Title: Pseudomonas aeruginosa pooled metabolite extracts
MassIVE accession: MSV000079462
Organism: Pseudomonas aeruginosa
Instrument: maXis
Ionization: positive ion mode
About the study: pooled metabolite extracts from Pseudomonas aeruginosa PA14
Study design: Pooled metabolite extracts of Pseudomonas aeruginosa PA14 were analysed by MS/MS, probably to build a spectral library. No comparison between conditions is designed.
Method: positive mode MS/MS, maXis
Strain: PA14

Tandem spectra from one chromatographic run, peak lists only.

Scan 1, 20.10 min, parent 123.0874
<masses>107.073 106.065 121.088 82.065</masses>
<heights>999 342 302 281</heights>

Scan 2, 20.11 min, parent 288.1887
<masses>286.181 175.063</masses>
<heights>999 432</heights>

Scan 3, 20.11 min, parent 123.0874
<masses>107.073 106.065 121.089 82.065</masses>
<heights>999 388 289 262</heights>

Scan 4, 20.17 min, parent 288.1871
<masses>286.180 175.063 186.054</masses>
<heights>999 485 207</heights>

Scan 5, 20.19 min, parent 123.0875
<masses>107.073 106.066</masses>
<heights>999 343</heights>

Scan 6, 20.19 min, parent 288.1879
<masses>286.180 175.063</masses>
<heights>999 570</heights>

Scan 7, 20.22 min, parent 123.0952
<masses>123.092 107.073 106.065 121.088 82.065</masses>
<heights>999 148 64 61 49</heights>

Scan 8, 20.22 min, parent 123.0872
<masses>107.073 121.089 82.065 106.065</masses>
<heights>999 404 355 273</heights>

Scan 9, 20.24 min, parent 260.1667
<masses>260.165 175.062</masses>
<heights>999 104</heights>

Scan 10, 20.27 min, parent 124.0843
<masses>122.096 107.073 106.065</masses>
<heights>999 151 54</heights>

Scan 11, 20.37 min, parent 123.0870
<masses>107.073 106.065 82.065</masses>
<heights>999 500 307</heights>

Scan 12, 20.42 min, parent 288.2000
<masses>288.196 286.180 175.062</masses>
<heights>999 118 75</heights>

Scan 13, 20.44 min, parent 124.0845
<masses>122.097 107.073 82.065 106.065</masses>
<heights>999 191 78 59</heights>

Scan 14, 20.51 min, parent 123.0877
<masses>123.092 107.073 121.088 106.065 79.054 82.065</masses>
<heights>999 129 42 39 38 34</heights>

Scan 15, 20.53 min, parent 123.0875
<masses>107.073 106.065 82.065</masses>
<heights>999 456 317</heights>

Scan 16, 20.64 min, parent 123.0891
<masses>123.092 107.073 106.065 121.089</masses>
<heights>999 137 50 44</heights>

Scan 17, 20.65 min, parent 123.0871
<masses>107.073 82.065 106.065 121.088</masses>
<heights>999 380 333 304</heights>

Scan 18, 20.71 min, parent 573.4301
<masses>573.435</masses>
<heights>999</heights>

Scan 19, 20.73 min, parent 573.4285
<masses>573.434</masses>
<heights>999</heights>

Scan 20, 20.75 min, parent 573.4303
<masses>573.433</masses>
<heights>999</heights>

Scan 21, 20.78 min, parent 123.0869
<masses>107.072 106.066 121.088 82.065</masses>
<heights>999 387 362 266</heights>

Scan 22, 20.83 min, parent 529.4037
<masses>529.408</masses>
<heights>999</heights>

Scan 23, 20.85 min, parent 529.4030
<masses>529.408</masses>
<heights>999</heights>

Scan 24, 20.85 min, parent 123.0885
<masses>123.092 107.073 106.065 121.088 82.065</masses>
<heights>999 114 67 52 35</heights>

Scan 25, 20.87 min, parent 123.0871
<masses>107.073 106.065 121.089 82.065</masses>
<heights>999 406 365 234</heights>

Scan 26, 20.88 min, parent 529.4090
<masses>529.408</masses>
<heights>999</heights>

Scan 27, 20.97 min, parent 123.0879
<masses>123.092 107.073 106.065 121.088 82.065</masses>
<heights>999 125 68 46 43</heights>

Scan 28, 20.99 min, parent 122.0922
<masses>107.073 106.065 82.065</masses>
<heights>999 342 298</heights>

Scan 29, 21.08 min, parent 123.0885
<masses>123.092 107.073 82.065 121.088 106.065 79.054</masses>
<heights>999 119 46 45 45 28</heights>

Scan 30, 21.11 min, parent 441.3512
<masses>441.356 385.293</masses>
<heights>999 22</heights>

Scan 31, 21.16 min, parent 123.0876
<masses>107.073 106.065 121.088 82.065 79.054</masses>
<heights>999 395 354 273 172</heights>

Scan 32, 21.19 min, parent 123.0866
<masses>107.073 106.065 82.065 121.089</masses>
<heights>999 333 281 246</heights>

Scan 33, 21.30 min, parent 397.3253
<masses>397.329 341.265</masses>
<heights>999 36</heights>

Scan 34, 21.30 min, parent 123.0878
<masses>123.091 107.072 106.065 121.088 82.065</masses>
<heights>999 123 54 33 32</heights>

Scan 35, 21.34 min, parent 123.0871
<masses>107.073 106.065 121.089 82.065 79.054</masses>
<heights>999 330 295 280 144</heights>

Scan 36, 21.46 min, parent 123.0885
<masses>123.092 107.073 106.065 82.065 121.089 108.076 79.055</masses>
<heights>999 148 51 40 33 20 17</heights>

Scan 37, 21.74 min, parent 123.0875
<masses>107.073 121.088 106.065 82.065 79.054</masses>
<heights>999 380 369 264 170</heights>

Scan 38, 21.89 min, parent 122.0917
<masses>107.073 106.065 82.065 79.054</masses>
<heights>999 507 268 129</heights>

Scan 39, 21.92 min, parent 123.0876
<masses>107.073 121.089 106.065 82.065</masses>
<heights>999 375 293 260</heights>

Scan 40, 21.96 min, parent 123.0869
<masses>107.073 106.065 82.065 121.089 79.054</masses>
<heights>999 406 382 324 129</heights>

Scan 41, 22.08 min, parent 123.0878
<masses>107.073 106.065 121.089 82.065 79.054</masses>
<heights>999 424 312 285 125</heights>

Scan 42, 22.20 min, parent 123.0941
<masses>123.092 107.073 106.066 121.089 82.065 108.076 79.054</masses>
<heights>999 133 49 47 28 18 15</heights>

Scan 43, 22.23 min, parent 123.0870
<masses>107.073 121.089 106.065 82.065 79.055</masses>
<heights>999 312 310 265 105</heights>

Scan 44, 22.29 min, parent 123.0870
<masses>107.073 106.065 121.089 82.065 120.081</masses>
<heights>999 412 359 277 109</heights>

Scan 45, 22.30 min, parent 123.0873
<masses>107.073 121.089 106.065 82.065 79.054 108.077</masses>
<heights>999 359 330 272 154 113</heights>

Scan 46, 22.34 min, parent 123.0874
<masses>107.073 121.089 106.065 82.065</masses>
<heights>999 330 325 305</heights>

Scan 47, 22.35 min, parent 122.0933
<masses>122.097 107.073 106.065 82.065 120.081 108.076 79.054</masses>
<heights>999 115 53 31 14 13 13</heights>

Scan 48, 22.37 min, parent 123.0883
<masses>123.092 107.073 106.065 121.089 82.065 120.080 79.055</masses>
<heights>999 133 52 39 36 14 14</heights>

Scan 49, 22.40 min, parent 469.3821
<masses>469.388 129.988 172.116 116.054 158.964 90.977</masses>
<heights>999 226 128 54 52 47</heights>

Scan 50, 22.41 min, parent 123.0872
<masses>107.073 121.089 106.065 82.065 79.054</masses>
<heights>999 348 284 272 112</heights>

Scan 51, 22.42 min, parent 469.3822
<masses>469.387 172.115 129.987 116.053</masses>
<heights>999 131 107 65</heights>
